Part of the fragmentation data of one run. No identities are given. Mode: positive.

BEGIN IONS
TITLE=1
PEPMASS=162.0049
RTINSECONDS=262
91.048 305
104.008 319
106.966 645
107.069 453
115.971 411
116.929 893
117.933 446
122.017 503
122.090 369
122.991 397
124.970 361
133.978 999
134.095 482
134.946 411
135.098 333
136.104 262
138.959 425
140.028 333
140.955 361
145.063 404
146.079 496
150.971 276
158.932 333
159.975 340
END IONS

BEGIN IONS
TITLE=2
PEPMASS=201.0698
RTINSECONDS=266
101.947 100
105.949 96
116.000 102
120.952 133
122.946 268
123.944 90
134.939 196
138.935 92
139.885 103
140.956 999
141.014 102
141.952 266
142.954 115
148.982 89
150.953 198
152.948 102
153.017 92
153.949 118
156.974 161
157.960 129
158.966 589
168.960 92
172.892 96
173.047 115
173.083 103
174.978 120
175.959 113
176.978 414
END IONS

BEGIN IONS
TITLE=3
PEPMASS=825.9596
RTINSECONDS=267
278.101 155
350.887 119
401.215 127
436.122 124
503.849 56
512.764 198
558.801 90
560.868 220
594.787 116
634.821 87
639.382 144
644.662 73
655.286 113
655.775 121
668.784 141
682.264 104
695.956 85
702.835 150
704.746 54
718.811 99
746.999 62
751.673 113
758.717 102
808.029 68
820.796 99
822.014 104
822.982 85
825.951 999
END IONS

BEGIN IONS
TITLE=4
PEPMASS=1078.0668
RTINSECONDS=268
157.042 925
157.083 999
158.043 324
159.085 601
173.020 435
593.487 55
663.817 92
755.300 324
796.726 259
897.688 102
921.106 120
921.299 204
932.660 296
938.376 370
943.999 638
949.099 305
955.284 379
966.715 333
970.326 444
999.845 444
1025.774 361
1059.582 314
END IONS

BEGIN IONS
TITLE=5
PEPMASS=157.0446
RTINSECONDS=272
97.951 250
116.930 500
120.923 537
122.951 259
123.013 361
124.968 647
127.048 361
128.903 444
134.942 999
134.974 601
138.936 204
154.993 361
END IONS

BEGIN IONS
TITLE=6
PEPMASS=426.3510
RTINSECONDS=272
133.047 999
145.022 397
149.041 907
150.043 694
167.047 935
197.078 333
210.933 397
222.998 347
246.909 312
247.037 369
253.865 539
268.925 298
284.849 347
298.034 531
307.892 319
317.035 369
320.143 361
325.869 298
325.897 468
327.863 319
331.215 850
346.169 347
350.865 312
352.855 347
352.892 425
357.863 326
370.908 559
417.185 347
END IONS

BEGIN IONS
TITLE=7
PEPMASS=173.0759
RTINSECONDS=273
97.953 391
98.044 64
109.084 346
111.007 230
115.050 256
115.968 999
116.929 371
119.055 166
120.939 250
124.974 442
133.977 397
134.938 403
136.935 256
138.950 403
152.955 391
155.946 186
157.016 64
166.954 218
170.953 211
END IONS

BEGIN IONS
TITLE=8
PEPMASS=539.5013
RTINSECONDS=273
153.061 125
267.114 166
350.988 121
354.977 121
386.473 189
386.961 134
395.485 123
395.990 173
424.473 253
427.878 134
433.462 123
442.474 238
451.447 123
451.484 314
451.992 136
457.826 127
472.263 117
480.471 565
483.234 115
489.472 341
489.783 117
489.981 138
498.491 999
498.549 158
498.985 434
507.496 679
507.993 296
516.493 144
END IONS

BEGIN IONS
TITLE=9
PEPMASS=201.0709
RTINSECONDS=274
96.937 269
98.988 162
101.947 292
116.947 177
120.951 281
122.944 350
123.946 214
124.941 177
128.948 185
128.986 165
138.961 622
140.957 417
148.977 180
150.953 295
151.953 197
154.903 197
158.967 999
161.955 168
164.980 185
168.971 229
169.958 165
171.029 180
173.005 197
176.976 455
177.985 159
178.913 197
180.904 180
194.986 171
END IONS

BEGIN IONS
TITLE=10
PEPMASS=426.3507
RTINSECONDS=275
133.047 999
149.040 808
163.152 500
167.049 339
172.884 302
212.906 321
214.917 296
262.918 321
274.321 407
289.893 500
304.351 407
307.187 327
311.907 370
312.822 314
316.849 339
319.058 401
319.097 481
320.863 333
325.395 444
325.844 296
327.956 376
334.039 395
334.869 351
347.028 321
352.866 358
358.854 314
367.215 302
402.284 333
END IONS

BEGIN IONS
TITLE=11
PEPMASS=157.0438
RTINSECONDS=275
88.950 446
97.955 705
98.978 321
106.961 999
106.989 490
116.928 544
118.920 375
124.969 616
126.033 562
134.940 375
138.951 526
140.962 482
150.954 375
END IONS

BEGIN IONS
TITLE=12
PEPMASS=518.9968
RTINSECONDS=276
157.043 440
163.934 378
187.018 440
283.179 401
320.916 307
343.899 401
347.225 354
348.060 330
381.107 322
395.982 511
398.882 448
403.382 425
406.879 338
418.828 362
424.464 299
442.472 370
451.487 574
477.341 338
477.372 315
479.352 338
480.476 999
488.485 330
489.479 330
498.414 590
498.484 362
507.497 393
508.016 338
517.296 315
END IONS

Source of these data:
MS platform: maXis
Run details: run type: blank
Title: CF sinusitis samples
Accession: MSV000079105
